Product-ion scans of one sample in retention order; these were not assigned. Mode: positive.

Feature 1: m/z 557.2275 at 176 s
strong (>30%): 245.1140
medium (5-30%): 173.1294 246.1178 136.0748 211.1429 283.1426 244.1307 230.1204 183.1468 201.1261 217.1224 231.1021 229.1529 314.1704 329.1833 555.2468 246.1446 187.1093
weak (<5%): 213.1259 215.1388 554.3171 441.2659 330.1678 212.1492 213.0886 247.1185 381.1407 129.1039

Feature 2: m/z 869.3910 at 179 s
strong (>30%): 522.2198 324.1560 635.2998
medium (5-30%): 671.3280 670.3431 523.2145 230.1133 296.1259 393.1772 551.2843 636.3052 296.1585 607.3063 325.1566 851.3839 552.2712 234.1149 227.1052 409.2471 494.2243 347.1964 216.0970 340.1882 348.1740 437.2454 869.3913 850.3958 653.3058

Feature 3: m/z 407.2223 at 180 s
strong (>30%): 217.1187 183.1494 211.1436 159.0761 187.0713 215.1386
medium (5-30%): 244.1290 312.1909 199.1095 291.1681 218.1230 139.1191 184.1538 142.0515 197.1276 294.1821 359.1919 311.1956 284.1249 147.0756 227.0998 286.1379 212.1464 329.2068 130.0465 257.1107 180.0723 318.1634

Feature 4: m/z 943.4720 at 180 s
strong (>30%): 730.3612 731.3665 943.4780 284.1232 397.2059
medium (5-30%): 230.1136 610.3187 625.3150 496.2761 732.3813 709.3825 497.2299 838.4199 611.3190 593.2934 398.2183 712.3533 839.4454 497.2763 626.3259 217.0734 582.3231 369.2063 387.1821
weak (<5%): 285.1213 710.3779 211.1398 813.4285

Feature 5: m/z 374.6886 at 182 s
strong (>30%): 244.1653 167.0818 185.0921 217.1333 147.1131
medium (5-30%): 233.0955 226.1559 129.1030 245.1680 245.1295 130.0848 104.0526 168.0835 122.0603 102.0556
weak (<5%): 140.0704 84.0806 218.1352 215.0841 209.1284 84.0435 120.0799 234.0966 186.0963 227.1403 139.0848 130.1039 188.0763

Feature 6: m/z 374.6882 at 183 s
strong (>30%): 244.1654 167.0814 217.1342 185.0920
medium (5-30%): 147.1130 233.0949 226.1543 129.1023 245.1276 168.0861 245.1686 120.0794 102.0544 218.1378 130.0856
weak (<5%): 122.0633 140.0702 84.0811 104.0511 139.0853 186.0966 215.0859 235.0935 246.1322 227.1340

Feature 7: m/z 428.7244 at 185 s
strong (>30%): 215.1395 284.1241
medium (5-30%): 186.1239 229.1541 148.0609 155.0827 185.1656 369.2107 195.1130 128.1061 139.1236 216.1402 169.0984 397.2080 167.1180 213.1246 285.1289 247.1253 187.1089 130.0481 185.1262
weak (<5%): 214.1186 127.0885 256.1262 272.1644 141.1013 197.1283 243.1364

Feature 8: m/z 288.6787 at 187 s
strong (>30%): 110.0707 178.1324 223.1547 251.1505
medium (5-30%): 116.0701 111.0730 123.0534 206.1232 252.1480 198.0556 194.1406
weak (<5%): 223.1277 224.1615 117.0731 218.0868 150.1244 130.0686 138.0648 178.0532 238.1324 113.0691 224.0985 120.0805 190.1376 141.1012 128.1054 184.9920 190.1161

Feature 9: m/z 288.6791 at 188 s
strong (>30%): 110.0718 178.1344 223.1565
medium (5-30%): 251.1522 116.0693 111.0737 179.1384 138.0628 170.0692 224.1582 117.0666 252.1455 93.0453 155.0962 234.1338
weak (<5%): 206.1303 128.1065 228.1038 217.0935 121.0842 233.1522 95.0629 83.0615 221.1599 121.0408 102.0575 120.0778 186.0930

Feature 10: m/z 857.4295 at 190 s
strong (>30%): 643.3309 644.3361
medium (5-30%): 284.1227 230.1114 397.2111 857.4340 496.2810 710.3809 611.3154 642.3476 369.2100 610.3189 645.3349 497.2804 498.2170 285.1335 244.1334 528.3004 155.0794 398.2126 229.1514 494.2251
weak (<5%): 468.2888 217.1212 709.3917 497.2426 387.2029 215.0950

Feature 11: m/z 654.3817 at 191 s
strong (>30%): 245.1130 427.2550
medium (5-30%): 428.2573 169.1335 263.1382 213.1563 197.1303 211.1426 244.1284 330.2055 310.2119 314.1684 185.1631 441.2299 246.1076 198.1256 307.1259 279.1301 200.1383 229.1525 233.1500 230.1154 183.1513 308.2011 217.1250 556.2775 409.2700 228.1362

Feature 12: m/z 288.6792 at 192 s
strong (>30%): 110.0708 223.1555 178.1338
medium (5-30%): 116.0707 251.1513 111.0740
weak (<5%): 206.1276 179.1361 224.1597 93.0442 138.0669 95.0599 155.0930 86.0965 181.1089 252.1529

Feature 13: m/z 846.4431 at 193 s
strong (>30%): 230.1149 533.2987 563.3110
medium (5-30%): 329.1830 464.2378 564.3084 229.1561 534.2931 792.4115 599.3309 846.4407 263.1416 617.3359 545.2911 243.1331 434.2407 212.1036 527.2936 316.1864 442.2735 387.1797 500.2599 518.2747 201.1255 465.2643 793.4148 446.2230 332.1433

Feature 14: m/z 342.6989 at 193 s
strong (>30%): 243.1340 215.1392 213.0879
medium (5-30%): 230.1153 86.0965 244.1364 216.1418 133.0604 183.1497 214.0914 197.1279
weak (<5%): 229.1556 185.1663 211.1438 102.0557 340.1859 231.1158 170.1171 213.1578 245.1385

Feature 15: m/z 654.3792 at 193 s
strong (>30%): 245.1125 427.2558 244.1271 330.2017
medium (5-30%): 217.1204 428.2631 200.1392 183.1480 229.1539 227.1014 195.1154 312.1869 230.1123 169.1303 213.1645 116.0679 308.1967 307.1276 211.1499 326.1699 147.0771 215.1398 314.1718 325.1787 136.0744 120.0816 299.1393 328.1104

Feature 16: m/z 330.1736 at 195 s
strong (>30%): 217.1340 245.1162 120.0804 143.1186 141.1009
medium (5-30%): 169.0952 218.1404 225.0988 246.1210 169.1326 171.1118 227.1027 298.1539 142.1054 148.0610 167.0896 121.0798 175.1340 226.1055 102.0544 268.1620 172.0920 129.0710 108.0793 207.0909 197.1283 105.0712 168.0894

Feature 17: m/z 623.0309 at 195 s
strong (>30%): 623.0317 540.0046 477.9888
medium (5-30%): 558.0140 393.9706 475.9930 455.9852 415.9713 413.9764 541.0078 331.9533 351.9592 353.9535
weak (<5%): 125.9932 352.9414 457.9840 289.9453 559.0133 478.9895

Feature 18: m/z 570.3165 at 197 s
strong (>30%): 570.3156
weak (<5%): 183.1468 211.1494 326.2099 245.1127 217.1266 244.1323 229.1517 194.0913 180.0830 230.1156 273.0946 227.1078 133.0850 350.6827 296.0983 159.0901 429.2500 219.0939 284.1408

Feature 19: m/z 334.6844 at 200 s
strong (>30%): 201.1240 212.1028 229.1546
medium (5-30%): 167.0826 184.1068 156.1019 141.1030 195.0766 86.0966 309.1454 183.1491 239.1402 213.1038 202.1264 183.1125 125.0701 267.1361 230.1556 229.1162
weak (<5%): 157.1062 166.0859 88.0388 263.1404 150.0545 132.1022 153.0650 185.1077 326.1742

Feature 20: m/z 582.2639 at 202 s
strong (>30%): 230.1149
medium (5-30%): 197.1276 215.1411 186.1240 310.2151 213.0830 231.1209 534.2211 200.1369 244.1296 229.1569 217.0828 397.2054 235.1048 385.2431 272.1599 169.1321 229.1156 86.0961 217.1261 302.1778 343.1963 254.1420
weak (<5%): 298.1336 216.1479 367.2328 187.1163 516.2248

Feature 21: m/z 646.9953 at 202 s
strong (>30%): 428.2139 230.1144 331.1604 645.3235 323.1690
medium (5-30%): 314.1733 447.2219 212.1387 425.2197 644.3018 226.1180 343.1988 244.1288 120.0827 429.2217 644.0115 211.1438 284.1380 217.1295 266.1267 104.0497 340.1424 314.1371 215.1397 216.1020 234.1074 411.1898 217.0837

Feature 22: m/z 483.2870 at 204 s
strong (>30%): 215.1387
medium (5-30%): 211.1442 183.1463 216.1423 308.1953
weak (<5%): 409.2456 391.2359 309.1980 316.1884 217.1433 312.1934 212.1462 126.0905 294.1778 195.1097 101.0688 84.0426 481.2589 110.0688 421.2760 244.1290

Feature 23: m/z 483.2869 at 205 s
strong (>30%): 215.1390
medium (5-30%): 183.1495 211.1447 216.1394 312.1874 195.1118 316.1854 308.1949
weak (<5%): 409.2458 217.1436 391.2331 421.2822 212.1443 126.0567 410.2480 169.1324 284.1207 229.1553 230.1125 284.1915 245.1183 422.2412 382.2402 185.0931 266.1173 227.1356 418.2397

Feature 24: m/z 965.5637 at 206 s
strong (>30%): 965.5600
medium (5-30%): 751.4277 230.1107 752.4398 428.2088 316.1914 730.3649 244.1240 650.3813 215.1333 852.4741 341.1781 651.3860 853.4758 326.2142 444.2332
weak (<5%): 723.4449 244.1710 390.2105 358.2139 440.2756 258.1315 753.4423 426.2362 185.1581 429.2046 460.1401 362.1378

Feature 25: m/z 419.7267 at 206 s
strong (>30%): 230.1126 337.2239 183.1498 217.1323 245.1276 155.0827 252.1341
medium (5-30%): 213.0863 365.2174 399.2022 240.1689 133.0599 231.1130 211.1446 285.1996 224.1447 400.2119 253.1323 86.0964 314.1847
weak (<5%): 338.2271 120.0785 127.0910 184.1571 241.1743 116.0681 366.2331 169.1304

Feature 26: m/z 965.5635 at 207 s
strong (>30%): 965.5635
medium (5-30%): 751.4298 752.4375 230.1160 428.2134 730.3602 644.3449 284.1255 211.1422 308.1985 522.3199 650.3851
weak (<5%): 341.1780 183.1519 244.1297 309.2055 723.4307 386.1543 639.3679 755.4106 217.1143 852.4882 962.5167 437.1558 632.3030 643.3409 628.2812 491.2292

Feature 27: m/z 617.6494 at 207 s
strong (>30%): 316.1870 211.1441
medium (5-30%): 341.1832 155.0830 244.1288 512.2868 399.2018 317.1889 183.1505 229.1539 540.0059 245.1285 302.1529 230.1116 464.2542 332.1443 213.0870 274.1559 463.2581 217.1313
weak (<5%): 147.0751 360.1914 342.1835 294.1706 293.1604 417.2111 484.3063 484.2852

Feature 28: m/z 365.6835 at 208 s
strong (>30%): 244.1659 167.0816 217.1337 147.1130
medium (5-30%): 129.1006 245.1625 104.0518 168.0848 245.1300 120.0808 226.1573 215.0848 130.0874 122.0596 218.1342 195.0778 229.1519 115.0875
weak (<5%): 139.0862 243.0822 289.1294 238.1290 200.1184 116.0710 257.0939 101.1070 227.1324 165.1143

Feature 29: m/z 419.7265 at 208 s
strong (>30%): 230.1139 183.1490 337.2216 155.0820 245.1289 217.1343
medium (5-30%): 213.0894 252.1332 365.2227 240.1738 399.2031 133.0611 231.1189 338.2242 253.1376 224.1399 120.0827 211.1441 218.1414 156.0806 342.1813 246.1328 232.1185
weak (<5%): 302.1550 269.1634 367.2263 116.0722 371.2134

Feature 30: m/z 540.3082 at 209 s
strong (>30%): 215.1394 200.1394
medium (5-30%): 228.1344 201.1409 216.1425 316.1863 308.1986 155.1187 409.2444 537.3021 183.1112
weak (<5%): 86.0957 199.1079 391.2371 325.1881 183.1489 141.1014 312.1913 440.2490 197.1276 280.2000 427.2533 230.1159 365.2186 309.2043 410.2458 195.1144 493.2735

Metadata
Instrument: maXis
Sample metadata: time: 12 h; treatment: Leucochoic acid; setting: bioreactor
Dataset: Bile Acid Bioreactor Samples
Keywords: Bile Acids
